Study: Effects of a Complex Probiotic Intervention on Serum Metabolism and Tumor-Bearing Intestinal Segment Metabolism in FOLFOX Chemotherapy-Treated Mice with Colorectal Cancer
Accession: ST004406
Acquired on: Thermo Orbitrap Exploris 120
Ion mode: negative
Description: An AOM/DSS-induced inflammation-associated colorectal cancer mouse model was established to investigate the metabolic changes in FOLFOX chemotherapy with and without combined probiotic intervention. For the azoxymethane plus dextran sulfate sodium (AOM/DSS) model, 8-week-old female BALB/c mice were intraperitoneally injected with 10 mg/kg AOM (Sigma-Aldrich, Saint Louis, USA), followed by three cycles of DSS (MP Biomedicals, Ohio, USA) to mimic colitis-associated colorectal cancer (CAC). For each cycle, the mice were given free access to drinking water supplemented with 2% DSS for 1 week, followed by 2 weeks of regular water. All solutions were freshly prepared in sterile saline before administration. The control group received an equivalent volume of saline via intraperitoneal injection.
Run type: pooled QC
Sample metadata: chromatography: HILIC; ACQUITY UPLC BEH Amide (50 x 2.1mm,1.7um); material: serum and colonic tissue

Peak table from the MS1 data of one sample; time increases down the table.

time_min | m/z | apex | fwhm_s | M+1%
0.50 | 937.523 | 2.8e5 | 5 | -
0.50 | 181.011 | 2.5e5 | 5 | -
0.50 | 562.933 | 2.3e5 | 3 | -
0.50 | 279.613 | 2.1e5 | 5 | -
0.50 | 177.990 | 1.7e5 | 7 | -
0.50 | 229.180 | 1.6e5 | 3 | -
0.51 | 606.980 | 1.8e6 | 3 | -
0.51 | 416.969 | 1.6e6 | 3 | -
0.51 | 344.985 | 1.5e6 | 3 | -
0.51 | 257.027 | 1.3e6 | 4 | -
0.51 | 666.287 | 1.2e6 | 5 | 36
0.51 | 210.985 | 1.1e6 | 4 | -
0.51 | 135.029 | 1.1e6 | 5 | -
0.51 | 73.029 | 1.0e6 | 42 | -
0.51 | 644.936 | 1.0e6 | 3 | -
0.51 | 591.007 | 9.0e5 | 3 | -
0.51 | 541.226 | 8.6e5 | 3 | 29
0.51 | 273.001 | 8.0e5 | 4 | -
0.51 | 840.954 | 7.4e5 | 3 | -
0.51 | 531.297 | 7.2e5 | 7 | 39
0.51 | 309.986 | 5.4e5 | 4 | -
0.51 | 251.999 | 5.3e5 | 5 | -
0.51 | 194.989 | 4.9e5 | 3 | -
0.51 | 88.040 | 4.6e5 | 38 | -
0.51 | 239.016 | 4.5e5 | 4 | -
0.51 | 254.990 | 3.8e5 | 3 | -
0.51 | 343.991 | 3.6e5 | 4 | -
0.51 | 159.965 | 3.1e5 | 5 | -
0.51 | 262.983 | 2.9e5 | 4 | -
0.51 | 385.000 | 2.5e5 | 3 | -
0.51 | 278.957 | 2.3e5 | 3 | -
0.51 | 216.944 | 2.0e5 | 3 | -
0.52 | 199.021 | 1.6e6 | 5 | -
0.52 | 296.007 | 9.3e5 | 3 | -
0.52 | 204.033 | 7.2e5 | 7 | -
0.52 | 501.946 | 4.9e5 | 4 | -
0.52 | 217.970 | 4.4e5 | 4 | -
0.52 | 112.051 | 4.3e5 | 40 | -
0.52 | 271.006 | 3.7e5 | 5 | -
0.52 | 381.263 | 3.7e5 | 6 | -
0.52 | 485.973 | 3.6e5 | 3 | -
0.52 | 946.563 | 3.2e5 | 5 | -
0.52 | 135.044 | 2.2e5 | 7 | -
0.52 | 273.980 | 2.1e5 | 4 | -
0.52 | 413.162 | 2.0e5 | 5 | -
0.52 | 232.027 | 1.8e5 | 3 | -
0.53 | 538.081 | 8.7e5 | 3 | -
0.53 | 455.315 | 8.6e5 | 5 | 36
0.53 | 111.947 | 8.1e5 | 46 | -
0.53 | 174.055 | 7.6e5 | 3 | -
0.53 | 201.025 | 6.9e5 | 10 | -
0.53 | 175.024 | 6.5e5 | 3 | -
0.53 | 111.019 | 5.8e5 | 2 | -
0.53 | 217.002 | 5.8e5 | 9 | -
0.53 | 168.102 | 5.6e5 | 3 | -
0.53 | 185.117 | 4.5e5 | 10 | -
0.53 | 168.999 | 4.3e5 | 3 | -
0.53 | 948.577 | 3.5e5 | 4 | 52
0.53 | 974.591 | 2.3e5 | 4 | -
0.53 | 312.253 | 1.9e5 | 3 | -
0.53 | 563.209 | 1.9e5 | 4 | -
0.53 | 713.940 | 1.6e5 | 3 | -
0.54 | 207.050 | 9.9e5 | 5 | -
0.54 | 187.133 | 9.0e5 | 5 | -
0.54 | 142.025 | 3.2e5 | 19 | -
0.54 | 122.970 | 3.1e5 | 3 | -
0.54 | 114.055 | 2.7e5 | 7 | -
0.55 | 79.957 | 2.0e6 | 44 | -
0.55 | 226.995 | 9.0e5 | 4 | -
0.55 | 497.165 | 6.8e5 | 3 | -
0.55 | 475.198 | 6.2e5 | 6 | -
0.55 | 381.030 | 5.5e5 | 4 | -
0.55 | 496.271 | 5.3e5 | 5 | 34
0.55 | 255.087 | 4.2e5 | 4 | -
0.55 | 399.183 | 3.4e5 | 3 | -
0.55 | 122.969 | 3.2e5 | 13 | -
0.55 | 249.076 | 3.2e5 | 4 | -
0.55 | 971.566 | 3.1e5 | 9 | -
0.55 | 380.044 | 2.5e5 | 4 | -
0.55 | 412.195 | 2.4e5 | 4 | -
0.56 | 112.016 | 2.0e6 | 3 | -
0.56 | 442.243 | 1.1e6 | 3 | -
0.56 | 315.253 | 8.5e5 | 6 | 21
0.56 | 193.022 | 8.0e5 | 3 | -
0.56 | 302.061 | 7.6e5 | 3 | -
0.56 | 391.211 | 4.6e5 | 5 | -
0.56 | 962.537 | 4.4e5 | 4 | 50
0.56 | 440.227 | 4.3e5 | 5 | -
0.56 | 257.077 | 2.6e5 | 3 | -
0.56 | 939.539 | 2.3e5 | 3 | -
0.57 | 416.228 | 1.3e6 | 4 | 26
0.57 | 918.592 | 1.3e6 | 3 | 46
0.57 | 101.024 | 1.2e6 | 7 | -
0.57 | 998.593 | 1.1e6 | 4 | 64
0.57 | 194.048 | 9.0e5 | 5 | -
0.57 | 241.071 | 6.8e5 | 4 | -
0.57 | 916.576 | 6.2e5 | 3 | 55
0.57 | 285.206 | 4.4e5 | 6 | -
0.57 | 996.578 | 3.5e5 | 6 | -
0.57 | 827.552 | 3.2e5 | 3 | -
0.57 | 982.597 | 3.1e5 | 3 | -
0.57 | 151.039 | 2.8e5 | 8 | -
0.57 | 980.582 | 2.5e5 | 3 | -
0.57 | 255.123 | 2.3e5 | 5 | -
0.57 | 156.066 | 2.1e5 | 5 | -
0.57 | 994.562 | 2.0e5 | 3 | -
0.57 | 464.276 | 1.9e5 | 4 | -
0.57 | 236.104 | 1.8e5 | 3 | -
0.58 | 852.610 | 1.6e6 | 3 | 57
0.58 | 871.574 | 1.2e6 | 5 | 53
0.58 | 890.588 | 8.7e5 | 3 | 51
0.58 | 850.595 | 8.1e5 | 4 | 56
0.58 | 145.086 | 7.9e5 | 5 | -
0.58 | 147.011 | 7.5e5 | 11 | -
0.58 | 508.302 | 6.1e5 | 4 | -
0.58 | 848.579 | 5.7e5 | 5 | 50
0.58 | 964.552 | 4.2e5 | 7 | -
0.58 | 936.520 | 3.5e5 | 10 | -
0.58 | 490.292 | 3.2e5 | 4 | -
0.58 | 187.097 | 2.9e5 | 9 | -
0.58 | 520.244 | 2.8e5 | 12 | -
0.58 | 867.548 | 2.6e5 | 4 | -
0.58 | 966.575 | 2.4e5 | 7 | -
0.58 | 889.573 | 2.4e5 | 3 | -
0.58 | 190.017 | 1.9e5 | 5 | -
0.59 | 109.040 | 1.0e6 | 15 | -
0.59 | 826.594 | 1.0e6 | 4 | 51
0.59 | 894.621 | 8.5e5 | 3 | 51
0.59 | 301.103 | 7.6e5 | 3 | -
0.59 | 896.634 | 6.0e5 | 3 | -
0.59 | 304.077 | 6.0e5 | 3 | -
0.59 | 970.561 | 5.4e5 | 10 | -
0.59 | 798.540 | 4.8e5 | 4 | -
0.59 | 96.512 | 4.5e5 | 3 | -
0.59 | 355.248 | 3.9e5 | 6 | -
0.59 | 912.521 | 3.6e5 | 11 | -
0.59 | 480.272 | 3.3e5 | 4 | -
0.59 | 978.567 | 3.1e5 | 3 | -
0.59 | 86.061 | 2.9e5 | 3 | -
0.59 | 965.587 | 2.0e5 | 5 | -
0.59 | 175.097 | 1.9e5 | 5 | -
0.59 | 213.112 | 1.8e5 | 5 | -
0.61 | 720.494 | 1.8e6 | 4 | 49
0.61 | 778.571 | 1.7e6 | 4 | 42
0.61 | 937.553 | 1.6e6 | 5 | -
0.61 | 83.170 | 1.4e6 | 4 | -
0.61 | 786.504 | 1.4e6 | 5 | 43
0.61 | 843.547 | 1.3e6 | 4 | 54
0.61 | 938.542 | 1.2e6 | 6 | -
0.61 | 736.526 | 1.2e6 | 5 | 54
0.61 | 940.557 | 1.1e6 | 5 | -
0.61 | 954.566 | 9.7e5 | 3 | 65
0.61 | 80.391 | 9.3e5 | 4 | -
0.61 | 83.058 | 9.2e5 | 3 | -
0.61 | 838.557 | 9.1e5 | 4 | 43
0.61 | 928.551 | 8.8e5 | 4 | -
0.61 | 1100.748 | 8.6e5 | 4 | 48
0.61 | 450.357 | 8.5e5 | 3 | -
0.61 | 920.525 | 8.5e5 | 4 | 50
0.61 | 744.494 | 8.2e5 | 3 | 44
0.61 | 953.549 | 8.2e5 | 8 | -
0.61 | 952.552 | 8.1e5 | 3 | -
0.61 | 845.560 | 6.9e5 | 5 | -
0.61 | 85.837 | 6.9e5 | 3 | -
0.61 | 760.526 | 6.8e5 | 4 | 51
0.61 | 83.281 | 6.7e5 | 3 | -
0.61 | 93.398 | 6.7e5 | 3 | -
0.61 | 321.090 | 6.4e5 | 5 | -
0.61 | 922.538 | 6.3e5 | 5 | 63
0.61 | 963.570 | 6.2e5 | 3 | -
0.61 | 83.394 | 6.0e5 | 3 | -
0.61 | 142.060 | 5.2e5 | 4 | -
0.61 | 734.509 | 5.2e5 | 3 | -
0.61 | 810.504 | 5.1e5 | 4 | 57
0.61 | 708.494 | 5.0e5 | 4 | 52
0.61 | 911.535 | 4.7e5 | 4 | -
0.61 | 828.608 | 4.6e5 | 4 | -
0.61 | 854.582 | 4.3e5 | 3 | 78
0.61 | 732.494 | 3.6e5 | 3 | -
0.61 | 85.948 | 3.5e5 | 3 | -
0.61 | 785.505 | 3.4e5 | 5 | -
0.61 | 93.509 | 3.1e5 | 3 | -
0.61 | 83.505 | 3.0e5 | 3 | -
0.61 | 406.192 | 2.6e5 | 5 | -
0.61 | 495.307 | 2.3e5 | 3 | -
0.61 | 183.102 | 2.2e5 | 8 | -
0.61 | 448.244 | 2.2e5 | 10 | -
0.61 | 341.083 | 1.9e5 | 4 | -
0.61 | 809.505 | 1.9e5 | 3 | -
0.61 | 356.099 | 1.9e5 | 7 | -
0.61 | 260.033 | 1.8e5 | 7 | -
0.61 | 175.072 | 1.6e5 | 5 | -
0.62 | 939.570 | 1.2e6 | 5 | -
0.62 | 794.570 | 1.0e6 | 5 | -
0.62 | 896.525 | 9.5e5 | 5 | 56
0.62 | 493.291 | 6.9e5 | 5 | -
0.62 | 233.117 | 6.6e5 | 5 | -
0.62 | 180.015 | 6.4e5 | 5 | -
0.62 | 535.302 | 6.1e5 | 6 | 33
0.62 | 802.596 | 6.0e5 | 7 | 52
0.62 | 1098.732 | 5.7e5 | 3 | 66
0.62 | 202.090 | 5.3e5 | 5 | -
0.62 | 941.579 | 4.9e5 | 5 | -
0.62 | 694.478 | 4.3e5 | 4 | 47
0.62 | 393.226 | 4.2e5 | 20 | -
0.62 | 132.048 | 3.3e5 | 4 | -
0.62 | 87.838 | 2.7e5 | 3 | -
0.62 | 251.128 | 1.7e5 | 5 | -
0.62 | 477.260 | 1.7e5 | 5 | -
0.63 | 913.553 | 1.8e6 | 5 | 60
0.63 | 726.541 | 1.6e6 | 5 | 47
0.63 | 533.287 | 1.3e6 | 7 | 32
0.63 | 155.020 | 1.1e6 | 5 | -
0.63 | 804.611 | 9.1e5 | 7 | 55
0.63 | 1074.733 | 8.0e5 | 3 | 69
0.63 | 85.171 | 5.1e5 | 5 | -
0.63 | 467.276 | 5.0e5 | 6 | -
0.63 | 760.488 | 4.3e5 | 4 | -
0.63 | 84.723 | 4.2e5 | 4 | -
0.63 | 981.580 | 3.7e5 | 7 | -
0.63 | 1118.758 | 3.5e5 | 3 | -
0.63 | 972.576 | 3.5e5 | 5 | -
0.63 | 696.494 | 3.2e5 | 3 | -
0.63 | 103.003 | 3.2e5 | 9 | -
0.63 | 189.112 | 3.0e5 | 7 | -
0.63 | 257.138 | 3.0e5 | 8 | -
0.63 | 145.050 | 2.9e5 | 4 | -
0.63 | 832.602 | 2.5e5 | 7 | -
0.63 | 163.025 | 2.5e5 | 5 | -
0.63 | 227.128 | 2.3e5 | 13 | -
0.63 | 249.060 | 1.7e5 | 3 | -
0.64 | 700.525 | 1.9e6 | 7 | 41
0.64 | 698.510 | 1.5e6 | 5 | 37
0.64 | 315.195 | 1.3e6 | 7 | 25
0.64 | 736.489 | 7.5e5 | 5 | 47
0.64 | 479.277 | 7.2e5 | 12 | -
0.64 | 929.549 | 6.5e5 | 8 | -
0.64 | 957.581 | 6.4e5 | 8 | -
0.64 | 256.076 | 5.0e5 | 11 | -
0.64 | 339.056 | 4.9e5 | 3 | -
0.64 | 75.008 | 4.8e5 | 24 | -
0.64 | 300.038 | 4.5e5 | 9 | -
0.64 | 672.494 | 4.0e5 | 7 | 43
0.64 | 455.227 | 3.0e5 | 3 | -
0.64 | 82.057 | 2.9e5 | 5 | -
0.64 | 189.128 | 2.8e5 | 5 | -
0.64 | 454.224 | 2.8e5 | 4 | -
0.64 | 979.565 | 2.6e5 | 5 | -
0.64 | 830.584 | 2.6e5 | 7 | -
0.64 | 523.244 | 2.5e5 | 11 | -
0.64 | 401.239 | 2.0e5 | 3 | -
0.65 | 255.581 | 1.5e6 | 11 | -
0.65 | 743.540 | 9.6e5 | 7 | -
0.65 | 814.558 | 8.9e5 | 6 | 44
0.65 | 179.034 | 5.5e5 | 7 | -
0.65 | 387.192 | 5.5e5 | 5 | -
0.65 | 90.731 | 4.8e5 | 7 | -
0.65 | 958.572 | 4.4e5 | 8 | -
0.65 | 90.955 | 4.1e5 | 7 | -
0.65 | 916.552 | 2.5e5 | 7 | -
0.65 | 90.842 | 2.3e5 | 5 | -
0.65 | 703.440 | 2.2e5 | 3 | -
0.65 | 201.149 | 1.9e5 | 7 | -
0.65 | 91.066 | 1.9e5 | 5 | -
0.65 | 367.211 | 1.9e5 | 13 | -
0.65 | 169.086 | 1.8e5 | 7 | -
0.65 | 635.367 | 1.7e5 | 4 | -
0.65 | 143.107 | 1.5e5 | 4 | -
0.66 | 329.232 | 1.6e6 | 7 | 18
0.66 | 946.561 | 3.9e5 | 7 | -
0.66 | 324.216 | 3.0e5 | 5 | -
0.66 | 956.553 | 2.7e5 | 7 | -
0.66 | 209.011 | 2.5e5 | 9 | -
0.66 | 293.095 | 2.3e5 | 4 | -
0.66 | 131.993 | 2.3e5 | 22 | -
0.66 | 271.206 | 2.0e5 | 3 | -
0.66 | 250.144 | 1.7e5 | 4 | -
0.66 | 225.006 | 1.6e5 | 3 | -
0.66 | 149.009 | 1.5e5 | 6 | -
0.67 | 157.086 | 8.2e5 | 7 | -
0.67 | 475.199 | 4.3e5 | 5 | -
0.67 | 776.580 | 3.4e5 | 5 | -
0.67 | 392.227 | 3.1e5 | 7 | -
0.67 | 446.238 | 2.9e5 | 4 | -
0.67 | 802.554 | 2.1e5 | 4 | -
0.67 | 315.073 | 1.6e5 | 7 | -
0.68 | 227.066 | 1.9e6 | 4 | -
0.68 | 159.102 | 1.7e6 | 6 | 9
0.68 | 383.242 | 9.9e5 | 5 | 20
0.68 | 290.061 | 8.6e5 | 4 | -
0.68 | 119.036 | 5.2e5 | 3 | -
0.68 | 804.570 | 4.7e5 | 7 | 49
0.68 | 87.840 | 1.7e5 | 4 | -
0.69 | 821.561 | 1.3e6 | 10 | 44
0.69 | 819.548 | 1.3e6 | 9 | 54
0.69 | 287.087 | 9.5e5 | 4 | -
0.69 | 525.232 | 9.3e5 | 7 | 32
0.69 | 744.549 | 6.7e5 | 8 | 35
0.69 | 795.545 | 3.9e5 | 9 | 53
0.69 | 778.556 | 3.8e5 | 5 | 60
0.69 | 470.274 | 3.8e5 | 10 | -
0.69 | 294.045 | 3.5e5 | 8 | -
0.69 | 287.221 | 3.3e5 | 11 | -
0.69 | 712.489 | 3.1e5 | 7 | -
0.69 | 350.144 | 2.5e5 | 3 | -
0.69 | 161.081 | 2.5e5 | 9 | -
0.69 | 103.035 | 2.4e5 | 31 | -
0.69 | 381.263 | 2.4e5 | 5 | -
0.69 | 934.564 | 2.4e5 | 10 | -
0.69 | 191.013 | 2.1e5 | 23 | -
0.69 | 634.865 | 2.0e5 | 7 | -
0.69 | 116.071 | 1.9e5 | 23 | -
0.69 | 337.309 | 1.7e5 | 7 | -
0.69 | 285.269 | 1.7e5 | 7 | -
0.69 | 484.216 | 1.7e5 | 7 | -
0.70 | 389.268 | 1.5e6 | 5 | 25
0.70 | 511.302 | 1.5e6 | 11 | 29
0.70 | 205.028 | 1.2e6 | 23 | -
0.70 | 716.520 | 1.1e6 | 7 | 36
0.70 | 494.273 | 1.1e6 | 9 | 34
0.70 | 98.024 | 8.8e5 | 43 | -
0.70 | 543.241 | 7.9e5 | 9 | -
0.70 | 472.290 | 5.9e5 | 9 | 29
0.70 | 187.133 | 5.0e5 | 8 | -
0.70 | 381.124 | 4.9e5 | 5 | -
0.70 | 931.571 | 4.5e5 | 11 | -
0.70 | 397.258 | 4.4e5 | 9 | -
0.70 | 933.585 | 4.0e5 | 9 | -
0.70 | 239.128 | 4.0e5 | 5 | -
0.70 | 518.273 | 3.9e5 | 8 | -
0.70 | 932.588 | 3.6e5 | 11 | -
0.70 | 320.097 | 3.2e5 | 9 | -
0.70 | 688.490 | 3.1e5 | 7 | -
0.70 | 322.113 | 3.0e5 | 7 | -
0.70 | 446.274 | 2.8e5 | 10 | -
0.70 | 502.291 | 2.7e5 | 8 | -
0.70 | 477.245 | 2.6e5 | 11 | -
0.70 | 411.273 | 2.6e5 | 3 | -
0.70 | 257.174 | 2.6e5 | 5 | -
0.70 | 950.613 | 2.5e5 | 9 | -
0.70 | 546.317 | 2.5e5 | 4 | -
0.70 | 221.130 | 2.4e5 | 8 | -
0.70 | 700.330 | 2.4e5 | 5 | -
0.70 | 915.543 | 2.3e5 | 8 | -
0.70 | 471.310 | 1.9e5 | 3 | -
0.70 | 241.045 | 1.9e5 | 33 | -
0.70 | 357.263 | 1.7e5 | 3 | -
0.70 | 355.247 | 1.6e5 | 10 | -
0.70 | 531.297 | 1.6e5 | 3 | -
0.70 | 190.007 | 1.5e5 | 13 | -
0.70 | 359.294 | 1.5e5 | 4 | -
0.70 | 105.979 | 1.4e5 | 5 | -
0.70 | 277.019 | 1.4e5 | 6 | -
0.72 | 367.098 | 1.5e6 | 5 | 13
0.72 | 151.060 | 1.5e6 | 5 | -
0.72 | 793.533 | 6.7e5 | 7 | -
0.72 | 225.112 | 6.7e5 | 6 | -
0.72 | 325.183 | 6.0e5 | 17 | -
0.72 | 847.578 | 5.4e5 | 12 | -
0.72 | 439.231 | 4.4e5 | 3 | -
0.72 | 315.082 | 4.1e5 | 3 | -
0.72 | 449.289 | 3.9e5 | 5 | -
0.72 | 152.986 | 3.1e5 | 5 | -
0.72 | 392.118 | 2.9e5 | 3 | -
0.72 | 122.970 | 2.3e5 | 11 | -
0.72 | 191.001 | 2.0e5 | 3 | -
0.72 | 354.081 | 1.7e5 | 8 | -
0.72 | 444.258 | 1.6e5 | 7 | -
0.72 | 922.577 | 1.6e5 | 7 | -
0.72 | 455.263 | 1.5e5 | 11 | -
0.72 | 338.054 | 1.5e5 | 9 | -
0.73 | 279.079 | 7.8e5 | 7 | -
0.73 | 293.050 | 6.5e5 | 7 | -
0.73 | 846.576 | 5.7e5 | 7 | -
0.73 | 844.564 | 4.6e5 | 7 | -
0.73 | 133.050 | 4.0e5 | 7 | -
0.73 | 210.016 | 3.7e5 | 38 | -
0.73 | 905.551 | 3.5e5 | 9 | -
0.73 | 765.547 | 3.3e5 | 5 | -
0.73 | 906.534 | 3.1e5 | 11 | -
0.73 | 122.981 | 2.5e5 | 17 | -
0.73 | 907.568 | 2.2e5 | 4 | -
0.73 | 474.305 | 2.0e5 | 9 | -
0.73 | 154.014 | 1.9e5 | 10 | -
0.73 | 280.066 | 1.7e5 | 9 | -
0.73 | 209.988 | 1.5e5 | 11 | -
0.73 | 971.595 | 1.5e5 | 7 | -
0.73 | 323.097 | 1.5e5 | 3 | -
0.74 | 130.014 | 9.1e5 | 18 | -
0.74 | 135.044 | 5.6e5 | 7 | -
0.74 | 949.611 | 4.5e5 | 9 | -
0.74 | 497.287 | 4.4e5 | 22 | -
0.74 | 112.003 | 4.2e5 | 25 | -
0.74 | 363.066 | 3.7e5 | 9 | -
0.74 | 295.030 | 2.5e5 | 9 | -
0.74 | 114.936 | 2.3e5 | 13 | -
0.74 | 470.122 | 2.3e5 | 7 | -
0.74 | 908.544 | 2.1e5 | 7 | -
0.74 | 537.287 | 2.0e5 | 6 | -
0.74 | 904.556 | 2.0e5 | 9 | -
